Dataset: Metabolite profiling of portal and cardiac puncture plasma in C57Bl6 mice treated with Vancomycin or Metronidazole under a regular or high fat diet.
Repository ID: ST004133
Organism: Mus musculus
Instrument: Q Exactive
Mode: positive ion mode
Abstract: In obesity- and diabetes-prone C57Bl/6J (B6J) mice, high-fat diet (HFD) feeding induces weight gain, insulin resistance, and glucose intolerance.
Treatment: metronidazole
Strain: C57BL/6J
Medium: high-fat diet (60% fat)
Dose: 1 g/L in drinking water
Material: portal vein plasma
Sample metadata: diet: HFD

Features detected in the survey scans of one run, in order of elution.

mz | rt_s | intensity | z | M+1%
140.999 | 21 | 2.0e6 | 1 | 5
203.051 | 21 | 4.9e5 | - | -
72.080 | 21 | 2.6e5 | - | -
186.195 | 21 | 5.5e5 | 1 | 11
212.211 | 21 | 5.4e5 | 1 | 12
184.180 | 21 | 5.3e5 | 1 | 8
188.211 | 21 | 4.7e5 | 1 | 13
104.106 | 21 | 3.7e5 | - | -
126.021 | 21 | 2.6e5 | - | -
153.138 | 21 | 2.5e5 | - | -
80.947 | 21 | 2.5e5 | - | -
114.066 | 21 | 2.4e5 | - | -
244.273 | 21 | 2.2e5 | - | -
758.560 | 21 | 2.0e5 | 1 | 44
160.180 | 21 | 2.0e5 | - | -
161.164 | 21 | 1.8e5 | - | -
134.117 | 21 | 1.6e5 | - | -
144.137 | 21 | 2.3e6 | 1 | 12
171.184 | 21 | 2.1e6 | 1 | 9
199.216 | 21 | 1.6e6 | 1 | 12
111.091 | 21 | 1.4e6 | 1 | 6
242.257 | 21 | 1.3e6 | 1 | 17
240.242 | 21 | 1.3e6 | 1 | 16
141.138 | 21 | 1.1e6 | 1 | 9
117.138 | 21 | 1.0e6 | 1 | 6
118.122 | 21 | 7.2e5 | - | -
87.091 | 21 | 4.4e5 | - | -
88.075 | 21 | 3.8e5 | - | -
130.158 | 21 | 3.7e5 | - | -
216.242 | 21 | 3.6e5 | 1 | 13
116.106 | 21 | 3.4e5 | - | -
156.149 | 21 | 3.3e5 | - | -
187.216 | 21 | 2.8e5 | - | -
157.169 | 21 | 2.5e5 | - | -
113.107 | 21 | 2.1e5 | - | -
146.153 | 21 | 1.9e5 | - | -
102.125 | 21 | 1.8e5 | - | -
159.148 | 21 | 1.8e5 | - | -
90.976 | 21 | 1.8e5 | - | -
168.161 | 21 | 1.5e5 | - | -
100.111 | 21 | 2.3e6 | 1 | 8
103.130 | 21 | 1.9e6 | - | -
212.073 | 21 | 3.6e5 | - | -
101.119 | 21 | 2.1e5 | - | -
168.037 | 21 | 1.8e5 | - | -
240.179 | 22 | 1.4e6 | 1 | 11
284.205 | 22 | 6.2e5 | 1 | 18
86.096 | 22 | 4.1e5 | - | -
328.230 | 22 | 2.6e5 | - | -
103.130 | 22 | 1.9e6 | - | -
135.101 | 22 | 4.3e5 | - | -
144.138 | 23 | 1.5e6 | - | -
163.132 | 24 | 1.0e6 | - | -
144.981 | 24 | 7.5e5 | - | -
196.153 | 25 | 6.7e5 | 1 | 9
100.111 | 25 | 5.5e5 | - | -
184.985 | 25 | 3.9e5 | - | -
296.043 | 26 | 5.8e5 | 1 | 5
173.200 | 29 | 7.1e5 | - | -
100.075 | 30 | 2.5e5 | - | -
171.148 | 30 | 5.7e5 | - | -
135.101 | 30 | 3.5e5 | - | -
145.169 | 32 | 4.4e5 | - | -
171.148 | 33 | 6.3e5 | - | -
86.096 | 34 | 6.0e5 | 1 | 4
130.060 | 34 | 3.0e5 | - | -
171.148 | 36 | 6.4e5 | - | -
130.060 | 36 | 3.3e5 | - | -
135.101 | 39 | 3.1e5 | - | -
171.148 | 39 | 6.0e5 | - | -
130.060 | 40 | 3.8e5 | - | -
146.979 | 42 | 4.9e5 | - | -
86.096 | 42 | 4.1e5 | - | -
74.096 | 42 | 2.3e6 | - | -
135.101 | 44 | 2.8e5 | - | -
144.981 | 45 | 4.0e5 | - | -
171.148 | 45 | 6.0e5 | - | -
130.060 | 46 | 4.0e5 | - | -
171.148 | 46 | 5.9e5 | - | -
74.096 | 47 | 1.5e6 | - | -
79.021 | 48 | 1.0e6 | - | -
135.101 | 48 | 3.0e5 | - | -
74.096 | 50 | 1.4e6 | - | -
79.021 | 51 | 1.0e6 | - | -
135.101 | 51 | 2.8e5 | - | -
171.148 | 51 | 6.1e5 | - | -
130.060 | 51 | 4.7e5 | - | -
130.060 | 52 | 4.5e5 | - | -
111.020 | 52 | 2.4e5 | - | -
131.533 | 52 | 2.2e5 | - | -
85.039 | 52 | 2.2e5 | - | -
74.096 | 53 | 1.1e6 | - | -
130.060 | 54 | 5.0e5 | - | -
85.039 | 54 | 2.0e5 | - | -
173.077 | 54 | 3.6e5 | - | -
223.987 | 56 | 4.8e5 | - | -
100.075 | 56 | 2.2e5 | - | -
86.096 | 57 | 4.5e5 | - | -
130.060 | 58 | 4.9e5 | - | -
177.038 | 59 | 4.6e5 | 1 | 8
194.065 | 59 | 3.4e5 | 1 | 9
266.031 | 59 | 1.7e5 | - | -
74.096 | 60 | 1.0e6 | - | -
171.148 | 61 | 6.5e5 | - | -
163.132 | 62 | 8.7e5 | - | -
323.125 | 62 | 2.0e5 | 1 | 14
211.111 | 63 | 1.9e5 | 1 | 17
250.036 | 64 | 2.4e6 | 1 | 9
171.148 | 64 | 6.5e5 | - | -
254.992 | 64 | 2.9e5 | 1 | 9
196.125 | 64 | 2.4e5 | - | -
130.060 | 65 | 4.5e5 | - | -
151.096 | 66 | 1.8e6 | - | -
369.349 | 66 | 1.2e6 | 1 | 29
168.122 | 67 | 3.8e5 | - | -
89.059 | 67 | 1.6e5 | - | -
130.060 | 68 | 4.6e5 | - | -
250.986 | 68 | 1.3e6 | 1 | 3
171.148 | 68 | 5.9e5 | - | -
74.096 | 68 | 9.4e5 | - | -
268.021 | 69 | 2.3e5 | - | -
144.981 | 70 | 3.0e5 | - | -
130.060 | 71 | 5.4e5 | - | -
74.096 | 71 | 1.0e6 | - | -
519.012 | 72 | 2.6e5 | - | -
473.954 | 72 | 2.4e5 | - | -
212.148 | 72 | 2.0e5 | - | -
241.002 | 72 | 5.3e5 | - | -
135.101 | 73 | 3.1e5 | - | -
146.980 | 73 | 1.9e5 | - | -
256.174 | 74 | 4.0e5 | - | -
171.148 | 78 | 6.1e5 | - | -
283.173 | 78 | 1.8e5 | - | -
296.043 | 78 | 5.4e5 | 1 | 5
130.060 | 78 | 5.9e5 | - | -
189.061 | 78 | 1.8e5 | - | -
85.039 | 79 | 2.5e5 | - | -
140.106 | 80 | 2.3e5 | - | -
508.788 | 81 | 2.2e5 | - | -
135.101 | 81 | 2.7e5 | - | -
116.984 | 82 | 4.5e5 | - | -
312.885 | 82 | 4.3e5 | - | -
310.887 | 82 | 4.1e5 | - | -
506.790 | 82 | 2.5e5 | - | -
217.103 | 82 | 2.5e5 | - | -
308.890 | 82 | 1.7e5 | - | -
114.986 | 82 | 4.5e5 | - | -
344.225 | 82 | 1.8e5 | - | -
86.096 | 83 | 5.1e5 | 1 | 6
146.980 | 83 | 1.8e5 | - | -
74.096 | 83 | 9.4e5 | - | -
239.147 | 84 | 9.4e5 | - | -
130.060 | 84 | 5.6e5 | - | -
85.039 | 84 | 2.3e5 | - | -
173.077 | 85 | 2.2e5 | 1 | 6
300.199 | 86 | 3.8e5 | - | -
367.333 | 91 | 8.5e5 | 1 | 32
161.132 | 91 | 3.8e5 | - | -
243.209 | 91 | 2.4e5 | 1 | 28
76.732 | 91 | 2.4e5 | - | -
257.224 | 91 | 1.5e5 | - | -
688.597 | 91 | 3.8e5 | 1 | 55
175.147 | 91 | 3.0e5 | 1 | 18
147.116 | 91 | 2.7e5 | 1 | 15
149.132 | 91 | 1.9e5 | - | -
664.598 | 91 | 1.8e5 | - | -
758.214 | 91 | 1.8e5 | 1 | 78
76.845 | 91 | 1.7e5 | - | -
219.209 | 91 | 1.6e5 | 1 | 20
666.613 | 91 | 1.2e6 | 1 | 46
776.224 | 91 | 4.5e5 | 1 | 73
76.733 | 91 | 3.7e5 | - | -
515.410 | 91 | 3.2e5 | - | -
638.566 | 91 | 1.6e5 | - | -
532.436 | 92 | 9.1e5 | 1 | 35
610.179 | 92 | 3.8e5 | 1 | 62
684.197 | 92 | 2.2e5 | 1 | 65
682.534 | 92 | 2.4e5 | 1 | 44
682.481 | 92 | 2.2e5 | - | -
637.554 | 92 | 1.7e5 | - | -
536.162 | 93 | 7.4e5 | 1 | 46
369.373 | 93 | 1.6e5 | - | -
680.474 | 93 | 1.9e6 | 1 | 47
638.332 | 93 | 7.4e5 | 1 | 39
702.206 | 93 | 6.4e5 | 1 | 61
621.305 | 93 | 5.8e5 | 1 | 37
658.536 | 93 | 5.2e5 | 1 | 54
219.173 | 93 | 4.5e5 | 1 | 16
636.551 | 93 | 3.7e5 | - | -
708.505 | 93 | 3.5e5 | 1 | 44
634.535 | 93 | 3.1e5 | 1 | 42
660.551 | 93 | 2.7e5 | 1 | 47
628.189 | 93 | 8.9e5 | 1 | 57
339.287 | 93 | 2.1e5 | - | -
516.424 | 93 | 1.8e5 | 1 | 39
488.391 | 93 | 1.7e5 | 1 | 33
337.271 | 93 | 1.9e5 | 1 | 24
371.313 | 94 | 2.7e5 | - | -
373.095 | 94 | 2.1e5 | 1 | 23
434.332 | 94 | 1.8e5 | - | -
